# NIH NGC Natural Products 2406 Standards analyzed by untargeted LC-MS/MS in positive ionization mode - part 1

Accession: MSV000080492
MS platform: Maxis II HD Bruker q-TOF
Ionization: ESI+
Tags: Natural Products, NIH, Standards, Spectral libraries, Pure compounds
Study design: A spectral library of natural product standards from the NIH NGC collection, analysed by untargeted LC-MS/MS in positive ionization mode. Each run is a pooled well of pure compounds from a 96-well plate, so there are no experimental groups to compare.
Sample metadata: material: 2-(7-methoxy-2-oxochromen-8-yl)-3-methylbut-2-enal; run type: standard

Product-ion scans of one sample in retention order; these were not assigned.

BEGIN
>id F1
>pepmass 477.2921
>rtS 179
No.	mass/charge	norm. int.
1	292.1911	999
2	140.0710	545
3	274.1783	515
4	182.0819	460
5	123.0425	287
6	231.1385	275
7	249.1482	265
8	141.0538	244
9	95.0853	238
10	151.0739	201
11	145.1020	195
12	107.0844	190
13	109.0655	181
14	200.0929	167
15	213.1242	158
16	143.0854	128
17	185.1334	110
18	119.0857	97
END

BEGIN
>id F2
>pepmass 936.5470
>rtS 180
No.	mass/charge	norm. int.
1	292.1913	999
2	249.1471	344
3	274.1790	281
4	182.0798	257
5	140.0709	245
6	151.0744	185
7	231.1378	160
8	460.2723	137
9	442.2564	135
10	293.1931	134
11	109.0631	122
12	200.0904	108
13	107.0852	97
14	424.2528	88
15	135.0812	87
16	185.1315	86
17	477.3021	84
18	145.1020	75
END

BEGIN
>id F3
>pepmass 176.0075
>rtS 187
No.	mass/charge	norm. int.
1	95.0087	999
2	86.0026	519
3	116.0046	433
4	104.0141	219
5	86.9937	159
6	76.9988	61
7	96.0036	51
8	146.0015	43
9	125.0122	42
10	91.0446	40
END

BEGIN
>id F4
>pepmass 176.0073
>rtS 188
No.	mass/charge	norm. int.
1	95.0086	999
2	86.0027	486
3	104.0126	351
4	116.0049	287
5	76.9989	165
6	106.9997	103
7	86.9922	87
8	146.0062	86
9	116.9932	76
10	100.9820	68
11	125.0109	63
12	95.9991	52
END

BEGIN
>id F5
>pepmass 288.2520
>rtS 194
No.	mass/charge	norm. int.
1	227.1992	999
2	288.2534	289
3	70.0642	219
4	88.0724	116
5	106.0876	55
6	227.2458	51
7	71.0638	49
8	227.1591	46
END

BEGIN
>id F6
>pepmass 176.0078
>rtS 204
No.	mass/charge	norm. int.
1	95.0077	999
2	116.0054	333
3	86.0020	308
4	76.9973	184
5	104.0120	142
6	106.9991	127
7	125.0099	105
8	86.9908	104
9	96.0022	76
10	101.0881	49
11	137.1280	46
12	103.9891	42
END

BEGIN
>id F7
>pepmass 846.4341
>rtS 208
No.	mass/charge	norm. int.
1	119.0851	999
2	415.2104	539
3	135.0802	450
4	107.0855	110
5	120.0886	90
6	136.0841	72
7	281.1384	68
8	416.2166	68
9	129.0559	46
END

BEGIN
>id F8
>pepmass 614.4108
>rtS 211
No.	mass/charge	norm. int.
1	614.4199	999
2	137.0228	383
3	461.3708	136
4	390.3024	125
5	208.0973	84
6	391.3029	44
7	180.1017	26
8	194.1176	23
9	407.3231	23
10	462.3757	23
11	209.0944	18
12	95.0857	17
13	478.3979	17
14	236.1641	16
15	72.0804	16
16	73.0858	16
END

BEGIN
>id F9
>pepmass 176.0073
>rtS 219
No.	mass/charge	norm. int.
1	95.0090	999
2	116.0049	470
3	86.0030	420
4	125.0087	178
5	146.0046	168
6	95.9988	159
7	86.9922	149
8	104.0146	148
9	77.0011	81
10	80.9744	59
11	108.0099	58
12	138.9778	58
13	88.9917	54
14	72.9883	53
15	87.9996	51
16	99.9875	49
17	98.9981	48
18	97.9748	40
END

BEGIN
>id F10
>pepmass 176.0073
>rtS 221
No.	mass/charge	norm. int.
1	95.0090	999
2	116.0054	437
3	86.0040	299
4	96.0079	156
5	104.0160	145
6	146.0054	144
7	86.9932	95
8	76.9965	85
9	125.0135	81
10	95.9895	53
11	99.9946	53
END

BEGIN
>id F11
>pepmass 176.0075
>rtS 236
No.	mass/charge	norm. int.
1	95.0087	999
2	86.0013	294
3	116.0076	241
4	104.0149	240
5	86.9930	210
6	95.9989	149
7	74.0111	83
8	109.9860	81
9	103.9948	73
10	79.0203	72
11	146.0027	66
12	81.0076	62
13	73.9790	61
END

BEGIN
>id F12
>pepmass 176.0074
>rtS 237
No.	mass/charge	norm. int.
1	95.0086	999
2	86.0027	685
3	104.0150	465
4	116.0042	341
5	146.0084	187
6	95.9996	171
7	107.9897	168
8	107.0005	60
9	87.9301	52
10	71.9710	47
11	102.9519	43
END

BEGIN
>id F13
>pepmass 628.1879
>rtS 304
No.	mass/charge	norm. int.
1	299.0629	999
2	355.0708	914
3	225.0424	710
4	223.0603	565
5	371.1025	491
6	285.0107	389
7	73.0473	345
8	429.0864	285
9	91.0576	252
10	281.0519	252
11	356.0695	246
12	167.0536	209
13	207.0334	206
14	359.0322	188
15	226.0383	178
16	227.0384	130
17	266.9993	128
18	297.0750	126
END

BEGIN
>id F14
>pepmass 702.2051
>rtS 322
No.	mass/charge	norm. int.
1	355.0691	999
2	299.0602	929
3	225.0416	917
4	371.1027	676
5	285.0078	669
6	223.0612	549
7	359.0303	542
8	91.0566	343
9	429.0884	338
10	356.0696	335
11	73.0450	334
12	281.0476	318
13	167.0543	300
14	372.1020	270
15	297.0823	270
16	149.0452	246
17	360.0351	199
18	207.0337	195
END

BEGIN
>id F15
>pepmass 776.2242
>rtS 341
No.	mass/charge	norm. int.
1	299.0644	999
2	355.0723	944
3	225.0427	706
4	223.0612	683
5	359.0298	568
6	285.0099	515
7	371.0996	506
8	167.0558	427
9	91.0558	417
10	445.1158	340
11	73.0465	297
12	429.0914	260
13	149.0450	243
14	226.0444	228
15	281.0511	210
16	207.0338	194
17	372.1039	182
18	356.0684	171
END

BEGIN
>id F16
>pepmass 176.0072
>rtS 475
No.	mass/charge	norm. int.
1	95.0087	999
2	86.0027	479
3	116.0055	457
4	104.0140	250
5	146.0058	105
6	76.9968	102
7	125.0102	81
8	86.9945	77
9	106.9990	77
10	95.9977	73
END

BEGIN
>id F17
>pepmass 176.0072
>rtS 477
No.	mass/charge	norm. int.
1	95.0081	999
2	86.0030	457
3	116.0054	425
4	104.0135	254
5	86.9918	110
6	146.0064	96
7	76.9974	90
8	95.9980	75
9	77.9876	59
10	125.0116	58
11	97.9951	57
12	107.9888	44
END

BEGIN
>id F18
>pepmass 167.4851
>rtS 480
No.	mass/charge	norm. int.
1	101.9968	999
2	100.0007	890
3	108.0141	368
4	138.9933	335
5	92.9963	329
6	135.9245	232
7	78.8759	220
8	158.9448	208
9	96.0303	204
10	154.9280	194
11	84.9593	190
12	87.0205	190
13	137.0198	185
14	111.0020	177
15	125.9888	176
16	133.9865	174
17	78.0150	158
18	116.9094	158
END

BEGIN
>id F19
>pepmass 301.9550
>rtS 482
No.	mass/charge	norm. int.
1	134.9544	999
2	152.9666	589
3	118.9257	434
4	168.9672	367
5	151.9579	185
6	103.0035	183
7	223.9475	181
8	118.9958	165
9	165.0072	145
10	161.9424	145
11	79.0187	143
12	155.0204	137
13	146.9884	130
14	145.9289	130
15	87.9053	121
16	101.9177	114
17	137.0120	113
18	134.9198	112
END

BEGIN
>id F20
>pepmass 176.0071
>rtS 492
No.	mass/charge	norm. int.
1	95.0093	999
2	104.0144	467
3	86.0022	313
4	116.0054	289
5	76.9970	192
6	146.0067	169
7	137.0017	133
8	87.0027	114
9	117.0010	60
10	118.9534	50
11	125.0115	46
12	77.9882	45
13	87.9301	41
END

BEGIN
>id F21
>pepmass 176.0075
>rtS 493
No.	mass/charge	norm. int.
1	95.0094	999
2	86.0026	480
3	104.0136	267
4	116.0063	222
5	146.0072	145
6	86.9937	143
7	76.9960	92
8	88.0006	85
9	77.9886	76
10	96.0079	66
11	125.9938	47
12	90.9025	42
13	106.9977	41
END

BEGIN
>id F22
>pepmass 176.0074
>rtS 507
No.	mass/charge	norm. int.
1	95.0093	999
2	116.0041	758
3	86.0020	737
4	104.0132	387
5	86.9933	349
6	146.0045	304
7	106.9990	233
8	95.9970	163
9	70.0424	137
10	76.9970	125
11	73.9790	81
12	76.9781	69
13	104.9461	67
14	121.9231	65
15	77.9879	62
16	109.0226	57
17	173.9490	48
18	98.0579	43
END

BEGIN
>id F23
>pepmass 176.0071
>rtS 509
No.	mass/charge	norm. int.
1	95.0081	999
2	104.0125	409
3	86.0025	409
4	116.0029	339
5	77.9867	120
6	76.9973	98
7	125.0083	81
8	108.9965	59
9	70.8946	51
10	95.9987	48
11	86.9923	41
12	88.0043	41
13	78.0140	41
END
